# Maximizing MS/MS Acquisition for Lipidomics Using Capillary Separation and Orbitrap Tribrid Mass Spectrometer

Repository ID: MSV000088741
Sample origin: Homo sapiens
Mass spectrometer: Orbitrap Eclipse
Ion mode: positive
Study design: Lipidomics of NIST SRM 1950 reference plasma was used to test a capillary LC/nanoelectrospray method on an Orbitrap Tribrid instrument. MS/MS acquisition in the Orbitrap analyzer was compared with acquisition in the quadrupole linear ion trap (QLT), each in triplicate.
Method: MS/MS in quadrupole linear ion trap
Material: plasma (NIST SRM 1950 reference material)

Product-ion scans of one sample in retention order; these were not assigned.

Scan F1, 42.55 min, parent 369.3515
strong (>30%): 73.034 91.091 101.035 111.044 129.064 147.059 285.065
medium (5-30%): 57.018 71.091 81.047 83.094 95.094 109.111 110.135 136.073 148.059 149.042 150.086 150.989 161.098 162.059 163.094 167.079 176.146 268.967 301.044 355.018 357.771

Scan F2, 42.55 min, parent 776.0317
strong (>30%): 384.851 426.816 441.774 468.817 483.807 510.982 514.870 542.817 578.974 605.953 715.983
medium (5-30%): 315.381 316.353 356.701 399.799 400.829 425.811 427.158 467.833 495.889 515.876 525.912 526.714 552.944 563.981 564.885 584.950 592.059

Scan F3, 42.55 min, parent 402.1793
strong (>30%): 99.048 100.092 171.153 221.130 222.040 225.030 226.042 239.114 240.031 296.080 299.956
medium (5-30%): 91.020 129.004 149.039 150.019 167.033 167.973 185.107 224.029 227.017 228.032 270.120 282.185 295.092 299.101 313.081 314.103 385.296

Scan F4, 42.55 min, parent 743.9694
strong (>30%): 412.800 454.836 496.936 511.854 538.940 620.968
medium (5-30%): 184.115 201.144 355.047 357.026 399.765 400.884 427.761 441.813 468.848 469.719 483.790 484.895 508.416 512.290 525.911 526.344 561.523 562.015 577.798 578.749 619.956 702.047

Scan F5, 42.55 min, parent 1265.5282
strong (>30%): 92.984 109.097 146.998 159.130 285.295 356.676 369.410 384.784 426.810 518.791 560.851 573.948 574.902 586.949 592.801 597.011 602.912 699.174 700.948 737.062
medium (5-30%): 161.163 163.940 398.456 490.552 516.786 556.962 613.880 743.448

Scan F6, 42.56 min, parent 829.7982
strong (>30%): 184.101 569.568
medium (5-30%): 95.095 523.470 523.951 645.509
weak (<5%): 524.379 572.536

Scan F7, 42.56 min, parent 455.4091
strong (>30%): 70.997 231.110
medium (5-30%): 57.032 85.104 111.016 121.074 149.061 159.006 167.161 185.222 194.878 212.995 250.025 255.889 267.305 271.916 349.724 351.967 355.806 356.968 357.429 367.192 377.368 384.871 385.852 437.014 437.430 437.877

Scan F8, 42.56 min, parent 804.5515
strong (>30%): 184.020 621.580 745.517
medium (5-30%): 146.952 495.328 551.373 599.565
weak (<5%): 142.040 186.224 453.751 622.144

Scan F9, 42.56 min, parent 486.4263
strong (>30%): 59.976
medium (5-30%): 59.015 202.017 264.702 358.945 450.239
weak (<5%): 88.024 451.379

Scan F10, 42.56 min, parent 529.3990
strong (>30%): 102.112 184.019 369.246
medium (5-30%): 88.122 103.109 115.980 127.122 184.967 255.047 470.091 474.480 476.964 501.081 512.363
weak (<5%): 84.037 86.121 173.117 258.111 355.327 494.584

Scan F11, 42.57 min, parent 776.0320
strong (>30%): 427.815 469.899 512.025 515.902 542.929 543.829 579.945 607.049 716.855 717.172
medium (5-30%): 102.142 357.873 384.779 400.776 401.733 426.852 442.781 468.868 484.750 496.774 510.941 514.826 516.836 527.879 554.067 565.818 578.875 592.972

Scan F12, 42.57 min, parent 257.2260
strong (>30%): 54.997 56.982 81.052 93.075 95.026 105.056 107.099 108.028 109.085 121.145 134.995 147.119 149.109 161.077 173.058 175.000 201.199
medium (5-30%): 66.989 68.967 97.084 119.090 130.993 141.992 145.048 163.084 183.022 187.150 229.224
